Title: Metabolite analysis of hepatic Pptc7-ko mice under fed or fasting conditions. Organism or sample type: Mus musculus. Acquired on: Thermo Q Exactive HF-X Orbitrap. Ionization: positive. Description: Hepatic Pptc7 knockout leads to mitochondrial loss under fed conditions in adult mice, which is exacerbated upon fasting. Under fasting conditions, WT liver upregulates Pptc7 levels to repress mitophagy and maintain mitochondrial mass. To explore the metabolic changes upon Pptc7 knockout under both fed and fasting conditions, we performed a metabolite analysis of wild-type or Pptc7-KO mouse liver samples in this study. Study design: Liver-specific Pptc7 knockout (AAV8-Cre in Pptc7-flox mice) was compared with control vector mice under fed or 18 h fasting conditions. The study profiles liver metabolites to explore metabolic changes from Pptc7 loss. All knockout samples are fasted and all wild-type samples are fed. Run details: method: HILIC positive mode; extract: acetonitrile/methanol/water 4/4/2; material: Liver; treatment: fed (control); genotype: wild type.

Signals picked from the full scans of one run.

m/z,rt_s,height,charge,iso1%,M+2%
382.2943,450,9.6e5,1,36,-
167.0482,450,9.6e5,-,-,-
263.0311,450,7.7e5,-,-,-
437.1927,450,7.2e5,-,-,-
420.9698,450,7.1e5,-,-,-
185.0211,450,7.1e5,-,-,-
750.5215,450,6.8e5,1,43,-
728.5199,450,6.3e5,-,-,-
158.9720,450,5.9e5,-,-,-
140.9855,450,5.8e5,-,-,-
726.4613,450,5.4e5,1,45,-
834.5263,450,5.4e5,-,-,-
856.5805,450,5.2e5,-,-,-
704.5206,450,5.1e5,-,-,-
420.3080,450,5.0e5,-,-,-
278.9550,450,5.0e5,-,-,-
322.9781,450,5.0e5,-,-,-
362.9565,450,4.9e5,-,-,-
297.9906,450,4.9e5,-,-,-
502.9730,450,4.6e5,-,-,-
394.2916,450,4.1e5,-,-,-
627.5333,450,4.1e5,-,-,-
398.9641,450,3.7e5,-,-,-
445.9573,450,3.6e5,-,-,-
333.3340,450,3.1e5,-,-,-
144.1381,450,7.4e5,-,-,-
453.1667,450,4.5e5,-,-,-
180.9781,451,7.2e5,-,-,-
180.0441,451,4.3e5,-,-,-
258.2787,451,3.2e5,-,-,-
221.1317,451,4.4e5,-,-,-
234.1961,451,3.1e5,-,-,-
116.0707,453,2.0e6,1,6,-
170.1285,453,6.1e5,-,-,-
120.9663,453,9.9e5,-,-,-
266.1238,453,5.0e5,-,-,-
189.9696,453,3.9e5,-,-,-
118.1228,454,3.2e6,1,7,-
148.9932,454,1.0e6,-,-,-
100.0873,454,6.1e5,-,-,-
223.0079,454,3.8e5,-,-,-
258.1698,454,3.6e5,-,-,-
372.3103,455,2.4e6,1,22,-
342.2632,455,9.1e5,-,-,-
784.5142,455,6.2e5,1,44,-
329.0065,455,4.8e5,-,-,-
228.0215,455,4.8e5,-,-,-
368.2789,455,3.8e5,-,-,-
344.9839,456,2.6e6,1,8,-
202.9689,456,1.1e6,-,-,-
284.9719,456,1.0e6,-,-,-
247.0035,456,9.5e5,-,-,-
426.9869,456,7.7e5,-,-,-
379.9934,456,5.2e5,-,-,-
202.1798,456,4.1e5,-,-,-
289.2118,456,3.7e5,-,-,-
787.6643,456,3.2e5,1,53,-
508.9901,456,3.1e5,-,-,-
174.0384,457,3.1e5,-,-,-
227.0766,457,2.6e6,1,6,8
703.5739,457,2.0e6,1,42,-
725.5559,457,4.7e5,1,53,-
481.2249,457,3.4e5,-,-,-
187.9985,457,3.3e5,-,-,-
152.0565,458,8.8e5,-,-,-
344.2790,459,7.7e5,1,18,-
107.9670,459,9.6e5,-,-,-
167.1177,459,6.8e5,-,-,-
243.1159,459,4.1e5,-,-,-
155.1177,460,8.1e5,-,-,-
266.0307,460,6.8e5,-,-,-
115.1231,460,6.6e5,-,-,-
150.0912,460,3.5e5,-,-,-
162.0085,460,9.8e5,-,-,-
434.3119,460,9.7e5,-,-,-
198.0581,460,8.7e5,-,-,-
313.0240,460,5.1e5,-,-,-
271.9724,460,4.6e5,-,-,-
267.9674,460,3.7e5,-,-,-
526.2922,461,1.3e6,1,31,-
231.0212,461,1.0e6,-,-,-
143.1177,461,9.7e5,-,-,-
190.0448,461,7.0e5,-,-,-
389.0100,461,5.4e5,-,-,-
164.9923,461,3.9e5,-,-,-
502.2924,462,1.3e6,-,-,-
351.0008,462,8.1e5,-,-,-
307.0071,462,7.3e5,-,-,-
196.1442,462,7.1e5,-,-,-
236.1754,462,6.6e5,1,13,-
164.0066,462,4.2e5,-,-,-
433.0040,462,4.0e5,-,-,-
269.9656,462,3.9e5,-,-,-
147.0220,462,3.9e5,-,-,-
249.1804,462,3.6e5,-,-,-
112.0871,462,3.7e6,1,5,-
179.0350,462,1.8e6,-,-,-
255.2188,464,1.4e6,2,33,-
509.4308,464,9.7e5,1,33,-
454.3885,464,6.2e5,-,-,-
